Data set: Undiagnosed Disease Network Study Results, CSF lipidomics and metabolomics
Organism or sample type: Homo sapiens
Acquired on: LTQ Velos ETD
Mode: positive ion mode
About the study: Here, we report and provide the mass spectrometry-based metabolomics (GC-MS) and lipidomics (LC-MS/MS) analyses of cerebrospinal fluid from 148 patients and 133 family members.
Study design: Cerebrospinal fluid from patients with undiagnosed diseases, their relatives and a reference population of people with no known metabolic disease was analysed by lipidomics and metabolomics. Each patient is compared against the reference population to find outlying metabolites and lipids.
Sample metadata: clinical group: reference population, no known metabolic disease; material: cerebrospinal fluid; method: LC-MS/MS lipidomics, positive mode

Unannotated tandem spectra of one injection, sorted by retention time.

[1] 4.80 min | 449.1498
147.1172 4
260.9931 34
337.0247 55
354.1918 9
393.0875 100
449.1501 42

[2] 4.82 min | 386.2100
311.2650 5
314.2251 13
330.0106 6
331.1783 8
351.1427 9
368.0891 15
369.1233 100

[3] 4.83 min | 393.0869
337.0632 100

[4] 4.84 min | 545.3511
478.3947 26
485.1140 84
487.2325 36
488.0397 17
489.1821 51
501.2247 19
503.1891 55
513.2812 23
527.2895 100
528.1696 32

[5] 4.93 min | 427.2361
159.1466 21
185.1575 28
269.1438 29
297.1455 24
315.2202 97
334.0178 40
367.1561 60
369.1889 30
409.2691 100
410.3221 50

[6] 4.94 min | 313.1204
83.0518 61
174.9743 28
253.1608 20
257.0083 100
267.2271 13
271.1923 12
277.1889 11
281.1382 12
285.1053 12
295.1673 85

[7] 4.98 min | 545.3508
444.7521 26
472.7014 21
485.3307 23
486.7752 23
488.5185 21
489.2050 100
501.0029 20
527.3113 26
528.4239 23
536.9501 26

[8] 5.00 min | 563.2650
502.8599 4
505.3441 5
507.1634 100
544.5147 5
545.3729 19
546.3711 5
554.0557 4

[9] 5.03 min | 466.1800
104.0929 12
184.0915 23
448.4209 95
449.1608 100

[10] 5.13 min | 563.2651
488.2810 11
503.2713 12
504.3372 9
505.4633 14
507.1576 92
519.4816 9
527.1522 10
545.3727 44
546.2977 15
563.2666 100

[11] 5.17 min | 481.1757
165.0316 7
181.0266 11
189.0317 4
195.0423 37
245.0945 11
313.1209 9
369.0510 12
369.1836 10
425.1137 100
481.1763 34

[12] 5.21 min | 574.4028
501.9363 5
507.5028 100
508.2261 15
514.0425 5
517.3071 6
539.3065 5
556.3964 8
557.3939 18

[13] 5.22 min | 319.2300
261.1815 63
263.0256 100
301.2027 34

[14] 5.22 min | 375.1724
263.0477 47
319.1104 100
375.1736 60

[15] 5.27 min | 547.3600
470.1866 10
487.2994 49
488.2099 18
489.1985 16
499.3408 21
529.3086 63
530.3502 50
538.3551 20
540.9433 100
541.6545 39

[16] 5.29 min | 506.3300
173.9517 6
321.1115 5
375.1758 7
376.1757 62
377.1790 87
432.2397 34
433.2418 100
450.1813 5
488.9484 12
489.3049 53

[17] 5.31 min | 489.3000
319.1081 6
320.1137 16
321.1151 16
375.1748 8
376.1764 61
377.1791 100
432.2378 4
433.1552 11
433.2420 18

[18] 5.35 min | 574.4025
321.9147 9
366.0215 10
471.0923 8
497.4501 12
507.5749 12
539.3906 14
556.4285 17
557.3289 28
565.2022 100
566.1279 43

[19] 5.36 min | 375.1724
263.0476 47
319.1103 100
375.1735 61

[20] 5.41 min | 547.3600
387.1634 12
487.2395 100
488.3229 29
489.3215 17
498.8500 14
517.3391 12
529.2246 94
530.3730 99
538.5745 24
541.0945 18

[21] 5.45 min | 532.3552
375.1732 100
431.2355 68
487.2987 23

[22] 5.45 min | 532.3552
431.2622 22
487.3071 100

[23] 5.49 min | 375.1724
263.0477 47
319.1104 100
375.1736 61

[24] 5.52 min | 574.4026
450.2041 24
471.1827 43
487.3433 28
497.4597 41
514.1633 34
538.5870 33
539.3995 66
556.4144 100
557.3137 100
565.5165 29

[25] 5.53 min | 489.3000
249.9691 4
263.0384 5
319.1082 6
320.1112 14
321.1174 17
343.0446 4
375.1724 15
376.1762 65
377.1794 100
433.2420 18

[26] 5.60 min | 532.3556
319.1094 4
375.1732 100
431.2355 83
487.2990 32
532.3546 5

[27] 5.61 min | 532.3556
431.2526 22
487.3134 100

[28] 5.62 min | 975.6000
319.1341 9
375.1887 42
376.1614 39
377.1816 12
431.2553 31
432.2612 36
433.2361 14
487.3250 70
488.3229 100
489.3069 44

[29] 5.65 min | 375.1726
263.0477 47
319.1104 100
375.1737 60

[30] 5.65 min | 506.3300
222.9236 4
320.1128 5
376.1772 48
377.1789 88
432.2397 27
433.2420 100
471.8424 5
489.3046 42
503.2803 5

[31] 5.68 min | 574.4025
381.4103 16
434.1231 10
487.4103 9
520.5767 57
524.7183 69
548.4115 11
556.3962 100
557.5024 77
570.3718 18
574.4022 13

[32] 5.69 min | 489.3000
153.0497 5
319.1104 6
320.1124 18
321.1182 9
375.1615 13
376.1773 55
376.4348 5
377.1795 100
421.8327 6
433.2460 18

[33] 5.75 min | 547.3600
475.1313 9
487.2921 9
488.3498 4
529.5240 5
530.4754 5
538.2444 100
538.8982 29

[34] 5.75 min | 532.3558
319.1094 4
375.1730 100
431.2354 85
487.2986 31
532.3531 6

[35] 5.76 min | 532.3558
431.1992 22
487.2933 100
515.3687 4

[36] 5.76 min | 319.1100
233.1398 23
263.0425 100
301.1896 20
319.1060 10

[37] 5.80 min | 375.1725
263.0475 47
319.1102 100
375.1733 60

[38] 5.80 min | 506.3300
263.0288 5
320.1133 8
321.1153 8
375.1753 10
376.1759 58
377.1793 100
391.7371 4
432.2384 22
433.2423 68
489.3064 23

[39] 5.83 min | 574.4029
420.2667 12
451.4698 20
487.4790 13
497.2769 36
514.6236 23
517.9804 16
524.9869 22
539.3339 21
556.4421 100
557.4664 93

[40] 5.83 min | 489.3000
263.0355 6
320.1140 12
321.1153 12
375.1773 9
376.1761 64
377.1793 100
429.2650 9
431.2189 6
432.2359 7
433.2431 18

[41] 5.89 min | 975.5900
319.1104 16
320.1139 12
375.1733 100
376.1767 98
377.1792 35
431.2358 31
432.2392 40
433.2425 17
487.2998 4
488.3019 6

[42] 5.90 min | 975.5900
319.1135 8
375.1571 45
376.1393 40
377.1492 11
431.2146 35
432.2045 34
433.2379 11
487.2708 69
488.2742 100
489.2467 41

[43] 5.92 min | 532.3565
431.2362 21
487.2939 100
515.3483 56

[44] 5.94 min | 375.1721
263.0475 48
319.1102 100
375.1733 59

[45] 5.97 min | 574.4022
356.7766 12
481.1519 100
481.9406 20
487.4326 16
488.2647 19
539.2933 9
557.4425 15
562.4710 13
564.9020 12
568.8787 11

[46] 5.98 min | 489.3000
133.0870 11
165.0914 8
211.0351 6
278.2187 16
319.0996 8
320.1138 16
321.1141 14
376.1748 54
377.1784 100
433.2424 15

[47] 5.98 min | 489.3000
376.2108 6
377.1643 9
431.3694 5
432.3000 40
433.2548 100
471.3365 29
472.3363 46

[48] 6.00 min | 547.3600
432.3597 5
459.4065 5
471.2842 4
481.3041 15
487.3733 100
488.4149 28
491.2671 10
529.3960 50
530.4841 39
538.5339 60

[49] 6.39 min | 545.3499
184.0738 100
185.0774 19

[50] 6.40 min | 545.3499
184.0597 100
185.0449 13
526.3998 47
527.3544 68

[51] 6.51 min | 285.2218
163.1040 11
201.2351 10
215.1605 16
225.1434 17
227.2343 14
229.1837 27
241.1820 8
243.1792 37
257.2597 39
267.2286 100

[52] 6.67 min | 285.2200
161.1502 15
163.1604 26
201.1619 14
205.1774 20
225.1802 17
227.2127 17
229.1749 35
243.2015 50
257.2279 36
267.2148 100

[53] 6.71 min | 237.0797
104.0723 17
152.1558 7
177.0217 10
179.0389 14
180.2020 8
191.1892 13
195.1584 14
201.0573 8
209.1846 13
219.1512 100

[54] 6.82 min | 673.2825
198.9927 6
331.0868 16
387.1499 20
505.0953 23
561.1583 100
617.2205 71
673.2834 14

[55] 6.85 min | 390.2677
180.0832 13
326.2881 100
358.2565 31

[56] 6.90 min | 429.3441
369.2243 5
371.2337 100
371.8728 5
411.2290 12

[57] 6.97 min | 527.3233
191.1286 38
388.3757 7
398.1201 35
454.1257 33
467.1390 5
510.1806 100
527.3284 16

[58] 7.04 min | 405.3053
162.1109 10
163.1172 33
166.0868 4
191.1122 4
205.1056 51
206.1118 48
223.1387 31
293.0734 9
345.2847 12
349.1360 100

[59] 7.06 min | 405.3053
166.0854 7
205.0938 6
206.1160 8
223.1248 73
345.2604 11
349.1359 100
372.2289 17
373.2552 48
386.2980 7
387.3063 21

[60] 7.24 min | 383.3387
173.1020 16
271.2009 31
295.1577 18
309.2206 15
323.1680 33
325.2647 38
347.3092 19
351.1979 14
365.2060 100
366.2675 18

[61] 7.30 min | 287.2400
163.1204 6
213.1548 5
215.1584 6
227.1792 8
229.1797 12
231.1362 13
243.2068 7
245.1947 6
259.2947 10
269.1924 100

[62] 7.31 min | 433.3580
131.1121 14
132.0961 12
146.1119 32
191.1335 100
223.1598 13
401.3326 11

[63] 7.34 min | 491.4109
431.2491 9
433.3758 100
472.7434 6
473.4147 20
474.4097 4
482.8371 12

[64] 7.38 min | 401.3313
131.1120 46
132.0960 12
146.1118 19
190.1186 8
191.1334 100

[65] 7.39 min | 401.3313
132.0761 4
146.1019 8
191.1329 100
369.2901 50

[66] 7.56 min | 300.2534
90.0474 100
268.1638 42
282.1931 5

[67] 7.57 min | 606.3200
338.1796 1
379.1188 1
546.3655 1
547.4013 1
548.3812 2
571.3035 1
587.5331 1
588.4752 2
589.3779 1
606.3130 100

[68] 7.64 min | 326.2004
266.1882 17
267.1562 100
285.2238 12
308.2322 12
309.1972 7

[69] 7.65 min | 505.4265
106.9086 16
112.1084 17
146.1111 38
205.1491 100
237.1739 26
339.2239 18
415.3488 70
426.6960 18
445.2727 43
481.2303 15

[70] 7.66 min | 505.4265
447.3388 100
487.4110 6
488.3643 6

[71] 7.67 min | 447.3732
131.1120 27
132.0960 25
133.0993 9
146.1118 49
147.1151 18
205.1489 100
206.1525 62
237.1751 12
238.1792 8
416.3524 16

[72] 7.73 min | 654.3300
184.0740 3
313.1207 5
369.1838 39
542.2088 13
581.2449 15
598.2708 70
637.3073 32
654.3342 100

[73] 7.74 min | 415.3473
104.1010 5
131.1120 76
132.0960 25
205.1490 100
210.2223 5

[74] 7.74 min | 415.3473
132.0995 8
204.2226 4
205.1625 81
369.3292 100
397.3204 4

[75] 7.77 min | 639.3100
393.0874 5
394.0908 8
395.0920 7
526.1841 15
527.1873 31
582.2476 28
583.2501 100
639.3138 15

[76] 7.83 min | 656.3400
599.1766 5
600.3427 11
638.6960 11
639.3209 100

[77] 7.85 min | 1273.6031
525.1895 11
581.2645 36
637.3032 100

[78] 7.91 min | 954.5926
107.0895 7
108.0958 100
286.2680 5
318.2945 12
581.2432 14

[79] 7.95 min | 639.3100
337.0248 5
338.0282 7
393.0871 7
394.0909 13
395.0926 11
526.1845 18
527.1872 38
582.2477 24
583.2501 100
639.3138 10

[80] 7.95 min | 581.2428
147.1173 5
239.0475 5
337.0249 29
393.0877 43
469.1187 18
525.1814 83
581.2446 100

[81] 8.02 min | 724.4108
496.3500 10
497.1257 12
638.5167 13
664.1125 23
666.5077 10
688.1205 10
705.4881 10
706.6111 40
707.5037 17
724.4150 100

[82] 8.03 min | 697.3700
625.8834 54
626.5155 15
637.2628 100
638.3154 7
639.3744 6
658.5163 5
679.4740 9
688.9636 49
697.3625 34

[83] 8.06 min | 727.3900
369.1825 10
557.2054 5
613.2706 32
669.3340 100
727.3881 26

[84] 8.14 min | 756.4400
133.0863 17
177.1117 5
271.0601 4
369.1833 10
464.5233 5
564.3093 4
613.2705 41
669.3346 100
671.7712 5
756.4396 24

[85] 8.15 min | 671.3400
181.0266 36
313.1210 29
369.1839 71
370.1870 100
371.1898 35
558.2118 57
559.2143 35
614.2745 89
615.2770 70
671.3398 31

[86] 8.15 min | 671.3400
369.2389 4
370.2314 6
558.2689 5
613.6888 22
614.4269 100
615.2669 46

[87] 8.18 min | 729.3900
669.4584 20
670.3807 100
671.3672 27

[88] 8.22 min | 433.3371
162.1113 20
163.1174 68
164.1014 5
191.1126 9
204.1000 5
205.1061 100
206.1120 97
223.1389 66
372.3110 6
373.3168 25

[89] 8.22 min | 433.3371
205.1950 14
206.1669 13
223.1780 100
372.3265 5
373.2962 16
400.3558 23
401.3054 64
414.3300 10
415.3161 16

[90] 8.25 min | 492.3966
296.3591 19
389.7026 28
392.8640 21
418.3568 19
433.4558 62
434.4608 100
447.4036 31
460.3265 22
473.4869 37
474.4819 54

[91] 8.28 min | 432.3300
161.1046 8
162.1109 52
190.1059 7
204.0994 46
205.1056 100
222.1322 72
372.3098 24
414.3213 7

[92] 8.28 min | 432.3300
204.0855 9
205.0939 18
222.0850 100
372.2824 16
399.4162 14
400.2815 71
413.3369 6
414.3141 20

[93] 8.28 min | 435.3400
163.1172 40
164.1215 36
205.1057 47
206.1107 100
207.1155 80
208.1187 26
223.1387 14
224.1432 31
225.1469 19
375.3233 18

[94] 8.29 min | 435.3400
206.1136 23
207.1339 18
223.1825 41
224.1467 100
225.1551 78
375.3629 22
402.3610 59
403.3528 100
416.4048 37
417.3811 33

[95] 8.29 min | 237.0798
104.0830 6
109.0804 7
135.1706 5
138.1459 8
151.1235 6
177.2083 5
179.2148 10
195.1311 6
209.2498 5
219.1842 100

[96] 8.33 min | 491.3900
281.2867 19
403.1947 28
431.3615 49
433.3760 31
435.3327 18
455.5264 21
459.2327 47
473.3497 100
474.3623 23
483.0150 24

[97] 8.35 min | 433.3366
162.1109 10
163.1171 41
164.1215 23
205.1056 63
206.1110 100
207.1158 42
223.1386 28
224.1430 31
373.3151 8
374.3200 19

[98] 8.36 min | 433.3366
205.0943 15
206.1314 22
223.1680 78
224.1238 100
373.3260 10
374.2993 23
401.3324 48
402.3126 91
415.3425 22
416.3470 22

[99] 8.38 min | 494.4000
267.1902 18
433.3555 5
435.4281 14
436.1500 5
459.4262 6
462.3661 4
475.7336 6
476.3755 17
477.3037 11
494.4056 100

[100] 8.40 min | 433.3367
162.1110 19
163.1172 62
164.1012 4
191.1123 8
204.0995 6
205.1057 100
206.1118 93
223.1386 58
372.3102 5
373.3162 21
